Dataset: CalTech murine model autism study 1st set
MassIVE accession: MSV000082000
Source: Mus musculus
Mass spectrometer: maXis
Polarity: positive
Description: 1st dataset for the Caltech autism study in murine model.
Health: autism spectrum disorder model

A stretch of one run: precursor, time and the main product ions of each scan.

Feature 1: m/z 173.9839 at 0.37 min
155.9705 100
173.9827 81
142.9532 42
150.9692 36
132.9559 28
84.9601 22
93.0160 16
132.9231 15
98.9745 14
121.0078 11
147.0521 10
129.0497 10
104.0064 9
128.9846 9
127.0211 9
133.9588 9
116.9854 8
145.0387 8
146.9981 7
165.0039 7
143.9542 7
86.0968 7
152.9688 7
158.9027 7
111.9802 5
126.9787 5

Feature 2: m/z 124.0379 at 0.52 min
123.0542 100
124.0366 67
124.0557 11
124.0908 6
123.0040 3

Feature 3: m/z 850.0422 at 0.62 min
808.0013 100
809.0115 33
675.9827 16
655.9726 11
246.9211 9
451.9634 9
250.9059 9
619.0158 8
614.4771 8
199.1014 8
807.9131 8
248.9174 7
300.9342 7
411.9514 7
479.9968 7
299.9279 6
502.7692 6
545.9589 6
668.1105 6
807.2759 6
276.8022 6
730.7028 6
431.2330 6
585.0074 6
758.3070 6
182.9756 5
320.9214 5
388.8062 5

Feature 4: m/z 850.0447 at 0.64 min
808.0009 100
850.0410 35
809.0127 17
675.9817 13
345.0345 9
711.8364 8
633.7573 7
543.9695 6
452.9263 6
175.1198 6
471.9542 6
758.1706 6
183.9513 6
411.9336 6
615.9512 6
698.9688 6
756.9707 6
433.3989 5
489.8895 5
807.9183 5
584.0615 5
304.9312 5
769.7668 5
640.0601 5
787.9828 5
808.9611 5
644.8624 4
563.9661 4

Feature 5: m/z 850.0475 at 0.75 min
807.9951 100
850.0464 23
675.9781 15
809.0021 9
168.0011 8
571.9641 6
175.9826 6
656.0228 6
543.9579 6
760.0507 6
256.0385 5
728.2883 5
215.9753 5
726.9187 5
250.8996 5
414.0406 4
320.9126 4
441.9952 4
540.8709 4
635.9692 4
718.3572 4
320.9337 4
330.8361 4
354.9119 4
409.9545 4
544.9642 4
586.9669 4
655.9814 4

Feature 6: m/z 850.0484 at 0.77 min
808.0024 100
850.0494 33
808.9890 26
675.9814 21
807.9433 12
635.9725 9
449.9712 9
543.4587 9
543.9579 9
693.9918 8
561.9147 8
655.9739 8
212.9118 7
227.9203 7
229.9124 7
467.2785 6
471.9644 6
760.0039 6
539.1658 6
513.0104 6
563.9670 6
696.0024 6
812.4660 6
542.8699 5
277.8600 5
668.2283 5
411.9410 5
409.9384 5

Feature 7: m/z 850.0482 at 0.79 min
808.0017 100
808.9978 14
675.9899 10
666.1186 9
432.9560 8
553.5081 8
245.0076 5
296.0908 5
563.9431 5
636.9603 5
764.0323 5
767.9971 5
679.5013 4
622.7411 4
632.9293 4
649.3922 4
291.0673 4
595.7999 4
358.9218 4
629.8571 4
821.9957 4
164.9603 4
488.7868 3
727.8175 3
781.2287 3
217.9947 3
319.9346 3
546.0375 3

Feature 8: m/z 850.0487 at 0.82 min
808.0028 100
850.0439 28
809.0060 20
675.9775 12
141.8471 8
412.9316 7
164.9631 7
735.2521 6
528.7430 6
328.9688 6
563.9652 6
607.7441 6
706.7186 6
235.9796 5
674.6878 5
348.9568 5
655.9667 5
689.6644 5
789.9840 5
451.9429 5
718.8582 5
469.9648 5
786.8232 5
297.9362 4
319.9308 4
457.7155 4
479.7868 4
809.9706 4

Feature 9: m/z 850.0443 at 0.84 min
808.0025 100
850.0481 38
675.9857 25
175.9841 14
808.9958 12
299.9229 10
236.9603 8
693.9857 7
807.5903 7
709.6901 6
756.7765 6
810.0217 5
167.9386 5
276.9708 5
291.0739 5
319.9315 5
674.8257 5
692.6176 5
731.9404 5
440.7761 4
631.7924 4
635.9697 4
765.7001 4
563.9682 4
813.7330 4
847.9969 4
247.8984 4
344.9243 4

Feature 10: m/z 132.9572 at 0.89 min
132.9561 100
90.9447 15
121.9705 13
86.0976 12
124.9714 9

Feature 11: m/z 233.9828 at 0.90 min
132.9583 100
173.9625 38
156.9578 32
150.9697 25
127.0257 20
192.9762 16
130.9571 14
149.9376 14
210.0032 14
210.9364 14
164.9897 12
170.9117 11
210.9882 11
174.9646 11
133.9609 10
148.9680 10
191.0429 10
131.9754 9
189.0108 9
131.9553 9
204.9925 9
229.0473 9
205.0160 9
178.9268 8
198.9259 8
172.9760 8
191.9620 7
211.9371 7

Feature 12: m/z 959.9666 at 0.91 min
959.9701 100
957.9954 33
921.9985 13
381.0000 12
84.0400 9
957.8953 8
696.6982 8
790.6759 8
615.6741 7
902.0076 7
943.9671 7
357.9108 6
310.8962 6
660.7740 6
798.4045 6
780.2120 6
954.5548 6
516.9067 5
615.8328 5
698.7526 5
677.9814 5
790.9868 5
825.8322 5
791.0228 4
